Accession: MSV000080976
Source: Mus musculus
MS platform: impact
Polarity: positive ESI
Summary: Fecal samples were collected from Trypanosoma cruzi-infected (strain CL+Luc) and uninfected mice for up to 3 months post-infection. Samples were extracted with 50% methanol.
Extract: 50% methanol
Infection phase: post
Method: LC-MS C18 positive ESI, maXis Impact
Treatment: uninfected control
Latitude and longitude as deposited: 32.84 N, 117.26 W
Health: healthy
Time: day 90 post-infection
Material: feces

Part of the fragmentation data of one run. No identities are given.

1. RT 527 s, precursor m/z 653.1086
(99.086,29);(117.095,100);(133.092,45);(144.082,37);(157.129,32);(175.137,75)
(177.119,33);(233.177,32);(313.204,29);(331.214,45);(389.253,46);(447.297,61)
(505.336,46);(525.290,28);(563.370,26);(621.419,28);(623.406,25);(641.368,47)
(649.423,55);(649.751,79);(650.089,100);(650.427,54)

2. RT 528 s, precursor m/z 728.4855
(117.059,2);(117.095,7);(133.090,2);(157.107,2);(157.126,3);(175.137,6)
(186.129,2);(233.179,3);(306.286,4);(331.208,2);(389.218,2);(389.252,4)
(447.264,3);(447.295,4);(505.303,2);(505.334,3);(563.346,2);(621.378,2)
(679.430,3);(680.426,2);(699.481,2);(728.481,100)

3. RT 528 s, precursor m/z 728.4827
(81.036,2);(99.086,2);(115.080,2);(117.058,3);(117.095,8);(157.109,2)
(157.126,2);(175.137,5);(186.128,3);(233.179,2);(306.281,2);(389.219,3)
(389.253,4);(447.260,3);(447.292,4);(505.301,3);(505.334,2);(563.342,3)
(621.384,2);(679.426,3);(699.480,2);(728.483,100)

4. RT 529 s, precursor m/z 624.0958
(99.086,33);(115.080,36);(117.095,99);(133.088,28);(166.095,29);(175.136,48)
(177.115,29);(233.179,30);(313.202,25);(331.215,34);(389.257,62);(433.261,26)
(437.239,39);(447.294,100);(448.298,26);(505.340,54);(553.327,32);(563.381,54)
(611.360,41);(612.363,24);(621.409,47);(622.032,50)

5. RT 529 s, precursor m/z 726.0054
(99.085,34);(115.080,34);(117.059,34);(117.096,100);(157.109,23);(157.126,41)
(175.137,69);(186.126,35);(233.178,36);(313.201,23);(389.219,33);(389.251,33)
(429.283,23);(447.261,39);(447.293,58);(505.301,38);(563.341,33);(563.373,36)
(621.389,39);(679.435,28);(699.477,37);(699.988,27)

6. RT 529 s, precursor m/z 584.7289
(87.049,15);(117.096,35);(175.136,24);(233.181,12);(313.200,17);(331.212,18)
(371.242,20);(377.183,20);(389.251,35);(435.218,14);(447.297,24);(461.278,16)
(487.327,12);(505.332,27);(551.308,11);(563.373,12);(567.044,11);(581.381,71)
(581.720,76);(582.050,42);(582.371,100);(582.871,51)

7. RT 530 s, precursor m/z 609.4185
(99.086,27);(115.079,30);(117.096,100);(133.090,26);(144.082,35);(175.136,48)
(177.116,31);(233.180,32);(313.205,30);(331.213,28);(371.240,24);(389.255,81)
(393.213,50);(447.292,85);(469.289,25);(498.308,22);(505.337,82);(509.291,37)
(563.379,38);(567.333,33);(606.059,26);(606.394,33)

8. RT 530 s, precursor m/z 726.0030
(87.049,22);(99.085,30);(115.080,26);(117.059,32);(117.096,100);(157.126,30)
(175.137,83);(186.127,27);(233.177,58);(331.213,30);(389.217,39);(389.251,38)
(447.265,34);(505.305,42);(563.347,31);(621.391,35);(679.423,30);(699.480,33)
(699.985,29);(722.489,44);(723.001,24);(723.470,23)

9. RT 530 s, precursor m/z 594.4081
(89.066,28);(99.087,36);(115.080,27);(117.097,97);(133.089,50);(175.137,37)
(177.117,32);(233.177,31);(313.200,30);(331.212,33);(349.187,39);(389.251,100)
(447.292,94);(505.333,52);(523.306,46);(534.843,33);(563.364,42);(581.351,32)
(591.388,43);(591.718,29);(592.058,31);(592.381,39)

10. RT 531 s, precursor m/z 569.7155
(87.049,14);(103.044,20);(117.095,33);(157.127,18);(158.079,15);(175.134,21)
(313.202,14);(331.216,15);(333.152,15);(371.248,14);(389.253,52);(390.261,15)
(391.194,23);(429.282,14);(447.292,38);(448.303,14);(487.320,24);(505.330,20)
(563.376,20);(566.704,100);(567.043,72);(567.383,40)

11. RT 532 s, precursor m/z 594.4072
(99.085,28);(117.095,66);(133.090,48);(175.137,58);(313.203,30);(331.211,30)
(349.184,37);(371.241,26);(389.249,100);(407.225,42);(418.260,26);(447.293,83)
(465.266,21);(505.333,76);(523.305,24);(563.379,45);(564.385,21);(581.356,25)
(591.046,29);(591.393,21);(591.722,23);(592.377,32)

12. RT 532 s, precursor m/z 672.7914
(117.096,8);(133.091,7);(175.135,6);(669.449,11);(669.773,4);(669.952,10)
(670.459,100);(670.960,78)

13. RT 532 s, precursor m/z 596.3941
(117.096,13);(133.091,6);(175.137,7);(233.179,4);(313.203,5);(331.216,6)
(349.184,5);(371.248,4);(389.251,12);(407.227,5);(447.290,13);(447.780,4)
(448.294,4);(476.299,5);(505.328,12);(506.336,4);(523.316,5);(563.377,7)
(581.351,8);(593.374,9);(593.704,6);(596.393,100)

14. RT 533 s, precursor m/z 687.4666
(87.049,36);(89.065,29);(99.085,41);(115.080,45);(117.096,100);(133.091,67)
(144.082,36);(175.136,77);(177.115,34);(233.176,33);(389.248,34);(447.297,64)
(505.330,47);(549.364,29);(563.379,50);(621.413,31);(629.428,52);(629.756,58)
(679.470,27);(683.765,27);(684.442,60);(685.468,40)

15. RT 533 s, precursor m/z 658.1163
(89.065,42);(99.085,36);(115.080,33);(117.096,100);(133.091,87);(157.124,41)
(175.136,47);(177.114,29);(233.178,43);(389.253,37);(447.291,43);(477.303,26)
(505.338,34);(521.330,28);(563.382,39);(593.385,27);(595.365,27);(653.414,27)
(654.763,49);(655.097,83);(655.433,69);(655.765,40)

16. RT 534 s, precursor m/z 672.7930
(89.064,5);(99.085,4);(117.096,12);(133.090,10);(157.126,6);(175.136,8)
(177.116,5);(233.179,4);(389.252,6);(447.292,6);(505.335,4);(669.444,12)
(669.768,5);(669.952,8);(670.457,100);(670.960,72)

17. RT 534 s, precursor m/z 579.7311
(87.050,39);(99.085,21);(115.079,25);(117.096,80);(133.090,25);(157.127,20)
(175.137,38);(186.128,22);(233.179,32);(305.158,31);(313.204,34);(331.214,30)
(363.202,23);(389.254,64);(421.242,20);(445.280,18);(447.295,100);(503.326,20)
(505.334,71);(537.321,39);(563.382,61);(576.383,29)

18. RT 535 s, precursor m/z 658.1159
(87.049,42);(89.064,40);(99.085,26);(115.080,39);(117.096,100);(133.089,89)
(157.128,34);(175.138,65);(177.116,41);(233.180,29);(331.209,35);(361.221,26)
(389.249,50);(447.295,48);(477.303,30);(505.333,46);(563.375,31);(621.421,38)
(637.414,28);(654.759,48);(655.095,55);(655.435,59)

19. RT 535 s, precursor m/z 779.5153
(99.086,3);(103.044,2);(117.095,6);(157.109,2);(157.126,3);(175.136,5)
(186.128,4);(233.177,3);(313.201,2);(375.204,2);(389.255,4);(433.243,2)
(447.293,4);(491.283,3);(505.336,3);(549.327,2);(563.374,2);(607.369,2)
(665.409,3);(723.444,3);(724.456,2);(779.516,100)

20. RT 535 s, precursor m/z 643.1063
(87.050,27);(99.084,45);(115.080,34);(117.096,72);(133.091,57);(157.127,23)
(175.136,43);(177.116,33);(233.176,28);(361.222,24);(377.217,23);(389.251,30)
(447.291,35);(477.305,27);(505.334,24);(565.353,23);(637.414,23);(640.084,100)
(640.424,65);(640.751,46);(641.090,30);(641.429,40)

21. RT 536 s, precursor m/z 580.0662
(87.049,34);(117.096,100);(133.093,35);(144.081,27);(175.138,46);(233.179,38)
(299.142,74);(305.160,39);(313.200,38);(331.214,43);(363.200,49);(371.248,21)
(389.254,72);(421.244,21);(447.294,81);(483.312,24);(505.335,44);(506.344,30)
(537.324,23);(563.379,62);(576.713,38);(577.051,27)

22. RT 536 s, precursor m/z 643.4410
(89.066,54);(99.086,37);(115.079,68);(117.096,78);(133.090,100);(144.082,33)
(157.127,52);(175.137,85);(177.116,51);(233.180,56);(389.255,63);(419.261,36)
(433.276,44);(447.292,60);(505.336,63);(563.380,54);(607.398,37);(611.362,34)
(621.415,36);(640.087,49);(640.418,94);(640.755,34)

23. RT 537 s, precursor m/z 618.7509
(89.065,19);(99.085,16);(103.046,15);(115.079,12);(117.095,40);(133.092,15)
(175.137,27);(233.178,11);(331.211,11);(363.167,15);(389.255,22);(433.278,10)
(447.294,39);(448.301,10);(505.335,14);(563.375,20);(600.730,10);(615.408,88)
(615.739,100);(616.076,52);(616.411,35);(616.749,10)

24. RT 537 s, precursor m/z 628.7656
(87.049,34);(89.065,41);(99.085,46);(115.081,39);(117.096,91);(133.090,77)
(157.125,45);(175.137,87);(177.116,51);(371.240,41);(389.253,69);(405.247,42)
(447.294,65);(465.235,30);(505.337,56);(579.372,30);(621.416,30);(623.399,36)
(625.409,100);(625.743,94);(626.083,40);(626.413,46)

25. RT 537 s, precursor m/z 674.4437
(87.049,6);(99.085,6);(117.096,14);(133.090,9);(157.127,9);(175.137,13)
(233.177,7);(331.210,5);(389.253,14);(447.295,12);(505.332,12);(506.306,6)
(525.287,5);(563.378,9);(564.354,6);(621.421,8);(641.373,6);(651.415,5)
(670.956,20);(671.458,13);(672.415,6);(674.443,100)

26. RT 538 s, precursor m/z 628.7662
(87.049,26);(89.066,43);(99.086,24);(115.081,42);(117.096,100);(133.092,69)
(157.128,25);(175.137,70);(177.117,28);(233.178,37);(331.212,28);(389.251,66)
(393.208,30);(447.292,53);(505.335,55);(563.367,29);(567.340,24);(579.370,27)
(621.405,29);(625.407,63);(625.741,60);(626.078,35)

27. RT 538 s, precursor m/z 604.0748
(87.048,21);(99.085,21);(103.044,15);(117.095,57);(133.090,18);(157.128,16)
(175.138,30);(186.128,16);(233.177,24);(313.201,16);(331.210,24);(371.237,15)
(377.182,23);(389.254,52);(447.294,65);(505.336,40);(551.306,16);(563.381,29)
(600.728,70);(601.065,100);(601.400,46);(601.738,22)

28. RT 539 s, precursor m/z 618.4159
(115.080,5);(117.096,19);(133.091,7);(157.126,5);(175.136,13);(233.178,5)
(331.212,8);(363.160,5);(389.255,10);(393.212,7);(421.206,5);(447.297,12)
(448.295,4);(505.338,10);(563.382,5);(595.330,5);(615.052,5);(615.405,100)
(615.744,95);(616.078,68);(616.410,29);(616.745,12)

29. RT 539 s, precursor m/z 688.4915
(87.049,16);(99.085,33);(108.091,22);(115.081,21);(117.095,100);(133.090,28)
(157.111,22);(157.126,36);(175.137,71);(177.118,21);(233.178,46);(313.200,33)
(331.213,19);(389.253,51);(447.295,61);(448.299,17);(505.337,64);(563.378,41)
(621.419,37);(622.421,20);(679.460,34);(686.460,17)

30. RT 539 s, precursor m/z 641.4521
(99.085,37);(115.080,57);(117.096,81);(133.090,60);(157.127,33);(175.138,63)
(177.116,36);(233.178,36);(313.201,42);(331.211,40);(389.250,68);(437.241,34)
(447.294,96);(495.281,31);(505.337,54);(553.323,33);(563.378,69);(611.368,44)
(621.421,52);(639.414,100);(639.668,30);(639.748,88)

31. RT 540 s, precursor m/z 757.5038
(99.085,3);(115.080,3);(117.058,3);(117.095,9);(157.127,3);(175.137,8)
(186.128,3);(233.177,3);(389.219,3);(389.254,5);(447.267,4);(447.295,6)
(505.300,3);(505.338,4);(563.344,4);(563.370,3);(621.385,3);(679.422,2)
(728.502,2);(737.473,5);(738.473,2);(757.504,100)

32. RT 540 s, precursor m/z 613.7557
(115.080,16);(117.096,61);(133.091,30);(157.128,20);(175.138,49);(177.117,26)
(313.204,16);(331.208,19);(349.192,19);(363.164,16);(371.244,27);(389.252,38)
(429.285,17);(447.293,45);(448.301,17);(465.264,16);(505.326,39);(563.377,29)
(610.731,39);(611.068,39);(611.391,100);(611.891,66)

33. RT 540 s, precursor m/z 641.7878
(89.065,18);(99.085,22);(117.095,40);(133.090,21);(157.126,15);(175.137,29)
(177.118,16);(233.178,24);(313.202,15);(389.254,38);(437.238,24);(447.297,40)
(491.308,16);(505.334,32);(506.341,14);(563.378,18);(607.393,17);(611.367,14)
(621.421,26);(639.413,100);(639.749,95);(640.081,55)

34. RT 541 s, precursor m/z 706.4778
(87.049,20);(89.065,25);(99.086,19);(115.080,17);(117.096,55);(133.090,45)
(144.081,15);(157.124,12);(166.092,13);(175.137,40);(177.116,27);(233.178,15)
(389.250,16);(449.271,15);(505.326,14);(670.458,21);(670.962,15);(681.438,14)
(697.436,12);(703.453,13);(703.801,18);(706.469,100)

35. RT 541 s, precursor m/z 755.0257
(99.083,19);(115.080,16);(117.060,22);(117.096,67);(157.126,27);(175.137,60)
(186.126,16);(233.178,33);(389.255,34);(447.262,25);(447.295,32);(505.335,30)
(563.344,18);(563.376,21);(621.388,26);(679.423,23);(737.471,21);(751.513,27)
(752.158,60);(752.495,100);(752.826,72);(753.163,32)

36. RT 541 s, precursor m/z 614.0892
(87.050,31);(89.065,48);(99.086,31);(117.096,100);(157.127,25);(175.136,70)
(177.117,29);(233.181,34);(313.200,23);(331.211,34);(349.186,38);(389.252,95)
(407.223,29);(447.292,97);(465.268,34);(505.336,56);(523.313,27);(563.375,41)
(581.353,29);(611.392,77);(611.894,53);(612.396,34)

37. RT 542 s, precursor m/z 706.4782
(87.051,16);(89.065,21);(99.085,18);(115.080,23);(117.096,56);(133.091,45)
(157.127,28);(166.096,11);(175.137,47);(177.115,36);(233.179,19);(389.253,14)
(433.275,11);(447.289,22);(563.378,14);(648.768,12);(670.460,14);(670.953,15)
(703.128,12);(703.453,14);(703.791,15);(706.468,100)

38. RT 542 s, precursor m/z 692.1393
(87.049,32);(89.065,67);(99.085,45);(115.081,49);(117.096,100);(133.091,78)
(157.127,40);(175.137,85);(177.116,54);(233.178,61);(313.201,32);(371.239,23)
(389.249,57);(405.247,23);(447.291,60);(505.336,73);(563.377,37);(621.420,26)
(679.461,30);(688.783,45);(689.120,55);(689.449,31)

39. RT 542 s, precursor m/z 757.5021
(99.086,3);(115.080,4);(117.060,3);(117.096,11);(157.125,5);(175.136,8)
(186.127,6);(233.178,5);(313.199,3);(331.207,3);(371.244,2);(389.217,3)
(389.252,7);(438.287,3);(447.293,7);(505.333,6);(563.377,6);(621.404,4)
(679.460,3);(737.484,4);(738.478,2);(757.502,100)

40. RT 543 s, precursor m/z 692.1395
(87.050,19);(89.065,26);(99.085,35);(115.080,25);(117.096,100);(133.091,45)
(157.127,27);(175.137,69);(177.116,19);(233.177,23);(331.210,18);(389.253,30)
(391.232,16);(447.289,40);(505.329,32);(563.377,27);(579.373,16);(621.419,23)
(679.457,19);(681.440,16);(688.775,16);(689.116,28)

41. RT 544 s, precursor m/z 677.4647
(89.066,38);(99.086,29);(115.080,49);(117.096,95);(133.090,84);(157.126,43)
(175.136,100);(177.115,56);(233.178,37);(389.250,29);(391.235,34);(419.265,25)
(435.255,25);(447.277,26);(505.339,27);(535.350,29);(623.410,37);(653.415,27)
(674.113,48);(674.441,95);(674.776,36);(675.110,43)

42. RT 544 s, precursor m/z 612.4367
(87.048,21);(89.064,19);(115.080,30);(117.096,66);(133.090,23);(144.083,22)
(175.138,27);(233.179,21);(313.201,23);(331.212,27);(349.187,35);(380.246,21)
(389.253,54);(447.292,71);(476.294,19);(505.332,50);(523.307,20);(563.372,31)
(581.352,41);(610.060,100);(610.398,83);(610.731,69)

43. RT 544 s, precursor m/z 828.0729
(99.085,46);(117.095,100);(157.127,38);(175.136,93);(186.129,35);(205.111,28)
(233.179,50);(389.253,45);(419.225,33);(447.294,47);(477.266,32);(505.334,38)
(535.309,29);(563.378,33);(593.357,28);(621.421,28);(651.393,34);(709.436,39)
(767.478,28);(824.557,39);(825.523,32);(826.521,28)

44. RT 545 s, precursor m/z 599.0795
(99.085,43);(117.095,100);(133.090,46);(157.127,35);(175.137,90);(233.176,36)
(305.160,30);(313.201,35);(331.214,48);(363.199,33);(371.242,32);(389.251,84)
(421.240,49);(447.293,84);(454.791,30);(483.309,33);(505.335,85);(563.379,95)
(595.371,54);(595.716,49);(596.059,65);(596.384,52)

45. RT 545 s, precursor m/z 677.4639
(87.049,53);(89.065,34);(99.086,52);(115.079,45);(117.095,100);(133.090,90)
(157.126,51);(166.093,26);(175.138,68);(177.118,57);(233.180,46);(419.260,31)
(447.292,46);(463.289,28);(505.329,30);(621.422,30);(623.404,33);(637.414,27)
(651.438,32);(674.115,40);(674.445,70);(674.775,34)

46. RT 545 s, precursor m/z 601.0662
(99.085,6);(115.081,5);(117.097,13);(133.091,6);(157.126,4);(175.137,10)
(313.199,7);(331.211,6);(363.201,4);(371.244,5);(389.252,16);(421.240,4)
(447.295,14);(448.296,4);(454.285,6);(483.303,5);(505.336,14);(506.338,5)
(537.328,7);(563.378,11);(595.365,4);(601.065,100)

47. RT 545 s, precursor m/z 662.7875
(87.049,27);(89.065,32);(99.086,36);(115.081,38);(117.096,100);(133.091,66)
(157.128,32);(175.137,66);(177.116,42);(233.179,35);(347.207,22);(349.186,23)
(389.251,24);(447.293,38);(463.288,25);(477.301,31);(505.334,46);(621.419,28)
(637.411,36);(659.430,88);(659.765,86);(660.105,35)

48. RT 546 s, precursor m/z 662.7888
(87.049,39);(89.065,38);(99.085,49);(115.080,40);(117.095,94);(133.090,100)
(157.125,38);(175.137,84);(177.117,41);(389.250,48);(405.247,34);(447.286,37)
(477.306,37);(505.335,49);(521.335,36);(563.372,32);(579.374,34);(623.397,36)
(659.431,65);(659.763,59);(660.100,36);(660.440,35)

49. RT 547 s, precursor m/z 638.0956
(87.050,29);(99.086,18);(115.079,12);(117.096,36);(133.090,14);(157.125,9)
(175.137,24);(233.177,15);(313.197,10);(389.252,21);(447.294,29);(505.339,16)
(506.338,9);(512.309,9);(537.288,9);(563.379,19);(621.417,21);(634.754,100)
(635.089,97);(635.423,69);(635.755,33);(636.093,16)

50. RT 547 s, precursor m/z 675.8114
(87.049,26);(89.065,32);(115.081,26);(117.096,70);(133.090,39);(157.126,26)
(175.137,74);(177.119,24);(233.180,40);(389.254,48);(447.296,65);(455.280,28)
(505.337,48);(539.303,24);(563.379,37);(597.346,29);(621.419,45);(655.390,28)
(672.412,25);(673.438,90);(673.770,100);(674.106,56)

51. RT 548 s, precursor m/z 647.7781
(87.050,28);(89.065,39);(99.085,36);(115.081,34);(117.096,91);(133.090,53)
(157.127,35);(175.137,55);(177.116,23);(233.178,28);(361.222,23);(377.219,22)
(389.253,40);(391.231,23);(405.254,23);(447.294,43);(505.336,42);(563.377,28)
(644.757,100);(645.094,73);(645.427,52);(645.754,23)

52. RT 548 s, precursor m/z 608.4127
(87.050,33);(99.084,28);(103.044,28);(117.095,99);(175.137,75);(313.204,37)
(331.211,40);(333.154,24);(389.254,100);(391.196,48);(447.294,79);(497.305,39)
(505.333,42);(563.378,51);(564.373,24);(586.058,46);(586.391,48);(605.391,85)
(605.481,34);(605.730,77);(606.064,44);(606.396,43)

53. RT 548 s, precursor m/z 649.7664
(87.050,5);(89.066,4);(99.086,6);(115.079,5);(117.096,13);(133.090,9)
(157.127,6);(175.137,10);(177.116,4);(233.179,4);(313.201,4);(331.213,4)
(389.250,7);(440.272,4);(447.297,9);(505.335,7);(563.379,6);(621.419,6)
(646.741,7);(647.079,8);(647.424,7);(649.766,100)

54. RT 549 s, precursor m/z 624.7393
(87.050,4);(103.044,6);(115.080,6);(117.096,13);(133.090,5);(157.127,5)
(175.136,11);(233.180,5);(313.202,6);(319.141,5);(371.245,6);(377.181,4)
(389.256,10);(390.260,5);(447.296,17);(461.281,4);(505.335,10);(519.324,5)
(563.375,7);(621.419,12);(622.039,8);(624.740,100)

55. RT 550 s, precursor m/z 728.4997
(99.085,2);(117.096,6);(133.090,2);(157.108,2);(157.126,2);(175.137,5)
(186.127,3);(233.179,3);(313.200,2);(331.212,3);(371.243,2);(389.253,7)
(447.293,8);(448.298,3);(505.335,7);(506.338,2);(563.377,6);(621.420,5)
(622.422,2);(679.460,4);(680.465,2);(728.499,100)

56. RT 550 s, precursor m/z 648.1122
(87.049,34);(89.065,26);(99.085,35);(115.080,43);(117.095,100);(133.090,48)
(157.126,34);(175.136,59);(177.117,40);(233.179,29);(313.202,25);(389.250,79)
(393.213,33);(447.292,74);(505.335,52);(509.293,28);(563.375,47);(621.416,48)
(625.377,35);(644.760,31);(645.089,32);(645.431,34)

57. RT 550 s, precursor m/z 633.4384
(87.049,36);(89.065,38);(99.085,39);(115.079,36);(117.095,100);(133.090,41)
(157.126,35);(175.137,71);(233.177,31);(331.210,27);(389.252,58);(419.264,31)
(447.291,60);(448.291,25);(505.335,42);(563.380,44);(621.416,34);(623.401,26)
(630.079,56);(630.417,60);(630.750,40);(631.905,39)

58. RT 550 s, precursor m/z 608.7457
(87.049,22);(99.085,20);(115.079,26);(117.096,46);(133.091,22);(157.125,17)
(175.136,58);(313.201,23);(333.152,19);(371.243,22);(389.252,59);(391.195,22)
(410.243,25);(447.294,54);(449.236,18);(505.335,43);(563.377,33);(565.312,27)
(605.399,71);(605.733,100);(606.071,53);(606.408,21)

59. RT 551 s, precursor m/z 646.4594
(89.065,29);(115.079,34);(117.095,100);(133.090,53);(157.126,30);(175.137,65)
(177.116,31);(233.179,34);(389.253,66);(393.214,41);(447.292,76);(469.293,33)
(505.335,79);(563.380,62);(564.381,30);(567.336,34);(621.418,48);(625.382,39)
(643.416,36);(644.084,89);(644.421,83);(644.754,88)

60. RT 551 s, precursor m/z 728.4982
(99.085,2);(115.080,2);(117.096,7);(133.091,2);(157.108,3);(157.126,2)
(175.136,4);(186.127,3);(233.179,3);(313.199,2);(331.211,3);(371.242,2)
(389.253,6);(447.293,9);(448.296,2);(505.334,7);(506.337,2);(563.377,5)
(621.418,5);(622.421,2);(679.458,5);(728.497,100)

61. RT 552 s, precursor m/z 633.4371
(87.049,31);(99.085,32);(115.081,31);(117.095,82);(133.090,54);(157.126,24)
(175.137,52);(233.178,34);(331.208,31);(349.186,32);(389.249,74);(418.253,25)
(447.292,100);(505.333,68);(506.336,26);(523.310,22);(563.377,45);(581.350,26)
(621.418,44);(630.075,36);(630.414,28);(631.907,41)

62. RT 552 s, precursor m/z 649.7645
(99.086,4);(117.095,12);(133.090,6);(175.136,9);(233.178,6);(313.200,4)
(331.211,4);(389.252,12);(393.209,8);(440.269,5);(447.293,13);(469.291,5)
(498.313,4);(505.335,11);(506.337,4);(509.294,5);(527.331,5);(563.378,9)
(567.338,5);(621.418,7);(625.372,6);(649.763,100)

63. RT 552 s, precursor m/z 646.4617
(117.096,47);(133.091,15);(157.126,13);(175.137,27);(177.117,14);(313.200,17)
(331.211,18);(382.226,15);(389.253,43);(393.211,18);(447.293,40);(451.250,15)
(469.289,13);(505.334,25);(527.332,13);(563.377,25);(620.409,14);(621.419,29)
(625.376,19);(644.084,74);(644.419,100);(644.755,69)
